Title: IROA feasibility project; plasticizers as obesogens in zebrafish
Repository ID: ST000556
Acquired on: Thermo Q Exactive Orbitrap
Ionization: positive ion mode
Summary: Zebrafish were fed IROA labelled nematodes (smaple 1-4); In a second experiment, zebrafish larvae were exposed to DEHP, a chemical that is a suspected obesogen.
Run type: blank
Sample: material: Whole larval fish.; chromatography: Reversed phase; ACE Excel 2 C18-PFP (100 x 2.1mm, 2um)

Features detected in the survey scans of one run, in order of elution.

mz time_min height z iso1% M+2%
190.122 8.14 3.8e4 - - -
100.529 8.14 6.2e4 - - -
100.029 8.15 1.7e5 - - -
316.211 8.15 4.7e4 - - -
251.141 8.15 2.6e5 - - -
243.120 8.15 7.9e4 - - -
83.517 8.15 4.4e4 - - -
197.117 8.15 4.2e4 - - -
330.204 8.16 8.5e4 1 16 -
199.095 8.16 3.8e4 - - -
283.115 8.17 1.8e5 1 15 -
191.068 8.17 1.3e5 1 13 -
216.133 8.17 3.6e4 - - -
195.099 8.18 4.0e4 - - -
166.086 8.19 2.3e5 1 12 -
309.130 8.19 8.4e4 1 15 -
83.517 8.19 6.4e4 - - -
90.521 8.20 9.5e4 - - -
90.504 8.20 9.5e4 - - -
267.120 8.20 2.9e5 1 13 -
262.165 8.20 5.7e4 - - -
283.095 8.21 5.1e4 - - -
256.129 8.21 4.8e4 - - -
245.137 8.21 4.7e4 - - -
77.999 8.21 4.6e4 - - -
303.146 8.21 1.0e5 - - -
251.088 8.21 4.0e4 - - -
146.151 8.21 6.2e4 - - -
564.360 8.21 4.3e4 1 28 -
131.534 8.21 3.9e4 - - -
73.532 8.22 6.3e4 - - -
223.093 8.22 5.5e4 - - -
278.159 8.22 4.9e4 - - -
70.514 8.22 4.4e4 - - -
141.091 8.22 1.1e5 - - -
155.107 8.22 7.2e4 - - -
201.112 8.22 6.4e4 - - -
189.112 8.22 4.4e4 - - -
329.156 8.23 1.3e5 1 15 -
341.157 8.23 5.4e4 - - -
224.125 8.23 4.1e4 - - -
269.135 8.24 2.2e5 1 15 -
102.062 8.24 6.4e4 - - -
102.008 8.24 5.6e4 - - -
170.117 8.25 1.5e5 1 10 -
188.127 8.25 1.1e5 - - -
129.091 8.25 6.0e4 - - -
210.109 8.25 5.0e4 - - -
253.104 8.25 5.3e4 - - -
225.113 8.25 3.5e4 - - -
234.132 8.26 7.1e4 - - -
102.006 8.26 6.8e4 - - -
77.999 8.26 5.2e4 - - -
70.514 8.26 4.5e4 - - -
242.149 8.26 1.5e5 - - -
91.505 8.26 3.6e4 - - -
313.162 8.27 1.1e5 1 16 -
299.089 8.27 8.7e4 1 15 -
88.076 8.28 1.5e5 - - -
311.088 8.28 3.7e4 - - -
265.104 8.28 1.5e5 1 15 -
168.065 8.28 1.2e5 - - -
295.114 8.28 1.1e5 1 13 -
311.146 8.28 3.8e4 - - -
227.128 8.29 4.8e4 - - -
297.130 8.30 5.5e4 - - -
130.509 8.30 4.8e4 - - -
202.144 8.30 1.2e5 - - -
271.151 8.31 4.2e4 - - -
255.944 8.31 3.9e4 - - -
281.100 8.31 6.2e4 - - -
116.107 8.31 3.6e4 - - -
83.037 8.32 6.3e4 - - -
96.526 8.32 5.1e4 - - -
111.522 8.33 5.4e4 - - -
231.153 8.33 6.9e4 - - -
230.150 8.33 5.1e4 - - -
90.550 8.34 6.8e4 - - -
192.102 8.35 2.4e5 1 11 -
287.088 8.35 9.7e4 1 12 -
231.123 8.35 4.7e4 - - -
285.130 8.35 4.0e4 - - -
97.534 8.35 4.9e4 - - -
157.086 8.36 3.5e4 - - -
313.162 8.36 1.1e5 1 18 -
283.151 8.36 9.7e4 - - -
213.111 8.36 7.2e4 - - -
137.132 8.36 1.5e5 1 10 -
90.521 8.37 7.7e4 - - -
269.135 8.37 1.2e5 1 17 -
309.130 8.37 9.8e4 1 18 -
102.006 8.38 7.2e4 - - -
311.146 8.38 5.0e4 - - -
265.104 8.39 1.1e5 1 14 -
151.112 8.39 6.2e4 - - -
209.115 8.39 1.5e5 1 9 -
235.094 8.39 9.7e4 1 19 -
299.089 8.39 5.3e4 - - -
143.070 8.39 3.7e4 - - -
283.115 8.40 1.1e5 1 14 -
169.122 8.40 6.9e4 - - -
278.159 8.40 5.8e4 - - -
335.221 8.40 3.6e4 2 36 -
77.999 8.40 5.1e4 - - -
290.159 8.41 1.3e5 1 16 -
311.088 8.41 1.3e5 1 16 -
273.133 8.41 6.0e4 1 19 -
152.947 8.41 5.3e4 - - -
197.070 8.41 3.9e4 - - -
172.133 8.42 4.1e4 - - -
90.507 8.43 7.0e4 - - -
251.184 8.43 1.4e5 1 14 -
187.097 8.43 5.8e4 - - -
204.122 8.43 4.2e4 - - -
209.078 8.43 3.7e4 - - -
89.507 8.43 2.1e5 - - -
273.167 8.43 1.9e5 1 14 -
180.080 8.43 8.1e4 - - -
150.127 8.43 5.1e4 - - -
99.044 8.43 4.2e4 - - -
255.121 8.43 3.7e4 - - -
287.088 8.44 1.5e5 1 13 -
168.110 8.44 1.0e5 2 35 -
181.122 8.44 4.7e4 - - -
297.130 8.44 5.4e4 - - -
220.116 8.44 4.8e4 - - -
70.514 8.45 4.2e4 - - -
228.133 8.45 1.1e5 - - -
216.133 8.45 8.1e4 - - -
353.155 8.46 6.1e4 - - -
82.019 8.46 3.5e4 - - -
109.101 8.46 3.1e5 1 10 -
178.106 8.47 1.6e5 - - -
127.112 8.47 1.3e5 1 12 -
170.082 8.47 1.0e5 - - -
90.550 8.47 7.1e4 - - -
77.999 8.47 5.1e4 - - -
341.157 8.47 5.0e4 - - -
133.065 8.47 3.7e4 - - -
99.014 8.47 9.0e4 - - -
89.507 8.47 1.9e5 - - -
169.086 8.48 2.3e5 - - -
357.235 8.48 3.5e4 2 58 -
102.063 8.49 4.5e4 - - -
70.514 8.49 3.8e4 - - -
218.120 8.49 3.7e4 - - -
128.107 8.49 5.0e4 - - -
387.198 8.49 3.9e4 - - -
210.099 8.49 3.6e4 - - -
227.128 8.50 5.0e4 - - -
340.030 8.50 3.9e4 - - -
249.109 8.50 3.5e4 - - -
229.141 8.50 8.2e4 - - -
505.132 8.51 2.0e5 1 20 -
459.255 8.51 1.1e5 - - -
108.494 8.51 5.8e4 - - -
121.019 8.51 5.8e4 - - -
135.510 8.51 5.0e4 - - -
217.997 8.51 4.5e4 - - -
138.514 8.51 2.9e5 - - -
126.505 8.51 2.0e5 - - -
130.024 8.51 2.0e5 - - -
257.008 8.51 1.9e5 1 10 -
153.018 8.51 1.8e5 - - -
405.081 8.51 1.6e5 1 12 -
278.159 8.51 1.5e5 - - -
190.002 8.51 1.5e5 - - -
125.023 8.51 1.4e5 - - -
489.170 8.51 1.4e5 1 24 -
385.219 8.51 1.3e5 1 19 -
117.500 8.51 1.3e5 - - -
197.509 8.51 1.2e5 2 22 -
135.042 8.51 1.1e5 - - -
318.049 8.51 1.1e5 - - -
254.044 8.51 9.5e4 - - -
738.222 8.51 9.0e4 1 32 -
272.053 8.51 7.7e4 - - -
148.039 8.51 7.7e4 - - -
107.013 8.51 7.5e4 - - -
231.028 8.51 6.5e4 - - -
70.028 8.51 6.0e4 - - -
511.151 8.51 5.5e4 - - -
276.951 8.51 5.5e4 - - -
363.237 8.51 5.3e4 - - -
114.018 8.51 5.2e4 - - -
329.043 8.51 5.0e4 - - -
527.113 8.51 4.9e4 - - -
221.999 8.51 3.7e4 - - -
313.070 8.51 2.9e5 1 14 -
147.018 8.51 2.8e5 - - -
305.030 8.51 1.9e5 1 12 -
228.990 8.51 1.3e5 - - -
285.521 8.51 1.2e5 - - -
170.034 8.51 1.2e5 - - -
141.532 8.51 1.1e5 - - -
278.060 8.51 9.0e4 - - -
207.158 8.51 7.9e4 - - -
143.106 8.51 7.7e4 - - -
129.509 8.51 7.3e4 - - -
201.050 8.51 5.7e4 - - -
157.061 8.51 4.9e4 - - -
354.095 8.51 4.4e4 - - -
98.097 8.51 4.0e4 - - -
199.096 8.51 3.7e4 - - -
104.523 8.51 3.6e4 - - -
158.526 8.52 1.2e5 - - -
140.010 8.52 9.3e4 - - -
136.531 8.52 8.8e4 - - -
292.174 8.52 6.0e4 - - -
108.536 8.52 5.4e4 - - -
331.079 8.52 5.2e4 - - -
169.050 8.52 4.6e4 - - -
128.028 8.52 4.3e4 - - -
131.023 8.52 3.9e4 - - -
279.155 8.52 3.5e4 - - -
243.122 8.52 3.5e4 - - -
260.149 8.52 5.3e4 - - -
181.084 8.52 3.9e4 - - -
306.190 8.53 1.9e5 1 16 -
115.075 8.53 1.6e5 1 8 -
329.156 8.53 7.9e4 1 19 -
253.104 8.54 5.8e4 - - -
89.507 8.54 1.8e5 - - -
299.089 8.54 7.7e4 - - -
269.135 8.54 6.7e4 - - -
143.070 8.54 3.7e4 - - -
345.152 8.54 3.6e4 - - -
285.130 8.55 1.5e5 1 13 -
90.521 8.56 8.4e4 - - -
379.247 8.56 3.7e4 - - -
89.507 8.56 1.9e5 - - -
70.514 8.56 4.8e4 - - -
91.024 8.56 1.9e5 - - -
156.042 8.56 1.8e5 - - -
139.075 8.56 8.6e4 - - -
83.517 8.56 6.8e4 - - -
94.521 8.56 4.8e4 - - -
148.052 8.57 3.2e5 - - -
129.091 8.57 6.6e4 - - -
102.063 8.57 5.4e4 - - -
254.069 8.57 4.2e4 - - -
256.164 8.57 3.5e4 - - -
127.539 8.57 3.5e4 - - -
175.096 8.57 2.0e5 1 10 -
136.544 8.57 1.5e5 - - -
90.548 8.57 9.5e4 - - -
102.061 8.57 8.1e4 - - -
224.124 8.57 6.6e4 2 26 -
90.507 8.57 6.5e4 - - -
220.116 8.57 4.1e4 - - -
277.067 8.57 3.7e4 - - -
228.133 8.58 1.1e5 - - -
102.009 8.58 4.8e4 - - -
148.553 8.58 4.1e4 - - -
213.112 8.59 1.3e5 1 14 -
235.094 8.59 1.2e5 1 15 -
258.169 8.59 3.7e4 - - -
119.001 8.59 4.8e4 - - -
267.157 8.59 3.6e4 - - -
102.006 8.60 8.3e4 - - -
295.114 8.61 1.3e5 1 14 -
290.159 8.61 5.0e4 - - -
313.162 8.61 2.0e5 1 16 -
73.532 8.61 7.6e4 - - -
142.123 8.61 7.3e4 - - -
311.088 8.61 5.0e4 - - -
225.111 8.61 4.8e4 - - -
247.128 8.61 3.6e4 - - -
89.507 8.62 2.1e5 - - -
265.104 8.62 7.3e4 1 12 -
183.141 8.63 4.8e4 - - -
218.124 8.64 3.2e5 2 21 -
213.621 8.64 4.9e4 - - -
214.116 8.64 9.3e4 2 42 -
228.133 8.64 7.0e4 - - -
221.632 8.64 6.8e4 - - -
209.612 8.64 5.2e4 2 42 -
220.116 8.64 4.1e4 - - -
217.622 8.64 3.7e4 - - -
90.507 8.65 5.8e4 - - -
70.514 8.65 4.9e4 - - -
168.110 8.65 4.0e4 - - -
181.122 8.66 6.7e4 - - -
363.237 8.66 6.1e4 1 27 -
287.088 8.66 9.1e4 - - -
144.031 8.66 5.2e4 - - -
294.191 8.66 4.6e4 - - -
266.160 8.66 4.1e4 - - -
150.044 8.66 3.5e4 - - -
167.055 8.67 2.6e5 - - -
190.071 8.67 2.2e5 - - -
355.172 8.67 5.5e4 - - -
341.157 8.67 9.5e4 1 21 -
177.040 8.67 4.2e4 - - -
109.022 8.68 1.0e5 - - -
83.517 8.68 6.9e4 - - -
89.507 8.69 1.9e5 - - -
192.122 8.69 3.8e4 - - -
82.019 8.69 3.8e4 - - -
90.503 8.69 9.7e4 - - -
313.162 8.69 4.4e4 - - -
349.114 8.69 9.2e4 1 22 -
345.131 8.69 6.3e4 - - -
324.200 8.69 5.4e4 - - -
271.152 8.70 8.2e4 1 17 -
125.059 8.70 3.5e4 - - -
283.115 8.70 2.5e5 1 13 -
278.159 8.70 1.1e5 - - -
115.075 8.70 1.0e5 - - -
299.089 8.70 7.2e4 1 14 -
297.130 8.70 5.6e4 - - -
306.190 8.70 3.7e4 - - -
89.507 8.71 1.8e5 - - -
295.151 8.71 3.7e4 - - -
114.497 8.71 3.7e4 - - -
139.052 8.72 2.8e5 - - -
83.517 8.72 6.9e4 - - -
164.558 8.72 4.4e4 - - -
153.050 8.72 4.4e4 - - -
199.612 8.72 2.0e5 2 20 -
212.140 8.72 1.0e5 - - -
203.120 8.72 5.2e4 - - -
180.117 8.72 4.4e4 - - -
199.109 8.72 4.0e4 - - -
203.621 8.72 2.6e5 - - -
363.237 8.72 1.6e5 1 21 -
181.099 8.72 9.8e4 2 26 -
221.609 8.72 5.0e4 2 32 -
79.520 8.72 4.4e4 - - -
195.602 8.72 4.3e4 - - -
361.190 8.72 3.5e4 1 19 -
113.059 8.73 6.7e4 - - -
249.109 8.73 5.8e4 - - -
201.096 8.73 4.8e4 - - -
241.105 8.73 1.0e5 1 14 -
285.130 8.74 9.5e4 - - -
219.122 8.74 3.9e4 - - -
90.521 8.74 7.1e4 - - -
245.137 8.74 4.1e4 - - -
191.068 8.75 1.2e5 - - -
186.112 8.75 8.5e4 - - -
311.146 8.75 7.9e4 - - -
147.044 8.75 5.9e4 - - -
214.143 8.75 5.6e4 - - -
89.507 8.75 2.1e5 - - -
109.065 8.75 1.7e5 1 6 -
155.070 8.75 7.5e4 - - -
341.157 8.76 5.8e4 - - -
216.159 8.78 1.1e5 - - -
188.128 8.78 3.0e5 1 10 -
193.083 8.78 2.7e5 1 11 -
153.091 8.78 2.3e5 1 9 -
208.096 8.78 1.8e5 1 11 -
125.096 8.78 1.6e5 1 8 -
90.550 8.78 6.4e4 - - -
291.120 8.78 4.8e4 - - -
89.060 8.78 3.1e5 1 6 -
194.175 8.78 1.8e5 1 13 -
101.096 8.78 8.0e4 - - -
84.064 8.78 7.9e4 - - -
201.088 8.78 7.5e4 - - -
146.054 8.78 6.5e4 - - -
145.122 8.78 4.1e4 - - -
202.144 8.78 3.6e4 - - -
130.562 8.79 2.5e5 - - -
142.070 8.79 2.1e5 - - -
121.557 8.79 1.2e5 - - -
142.123 8.79 7.4e4 - - -
102.008 8.79 6.4e4 - - -
247.085 8.79 5.4e4 - - -
142.572 8.79 4.2e4 - - -
221.610 8.79 3.7e4 - - -
234.133 8.79 1.9e5 - - -
230.125 8.79 1.7e5 2 24 -
226.115 8.79 5.5e4 - - -
130.086 8.80 5.7e4 - - -
77.999 8.80 5.4e4 - - -
240.133 8.80 4.1e4 - - -
108.536 8.80 4.1e4 - - -
156.049 8.80 3.6e4 - - -
277.104 8.80 5.6e4 - - -
89.507 8.80 2.1e5 - - -
90.549 8.80 9.2e4 - - -
255.121 8.81 5.4e4 - - -
217.133 8.82 7.4e4 1 16 -
83.037 8.82 7.0e4 - - -
131.533 8.82 4.7e4 - - -
341.193 8.83 5.4e4 - - -
82.022 8.83 2.0e5 - - -
97.991 8.83 1.5e5 - - -
83.517 8.83 6.8e4 - - -
165.091 8.83 4.6e4 - - -
102.062 8.84 7.5e4 - - -
324.200 8.84 7.2e4 1 23 -
183.102 8.84 8.6e4 1 13 -
345.130 8.84 6.1e4 - - -
205.083 8.84 3.8e4 - - -
294.044 8.84 3.8e4 - - -
296.042 8.84 3.6e4 - - -
313.162 8.85 1.7e5 1 14 -
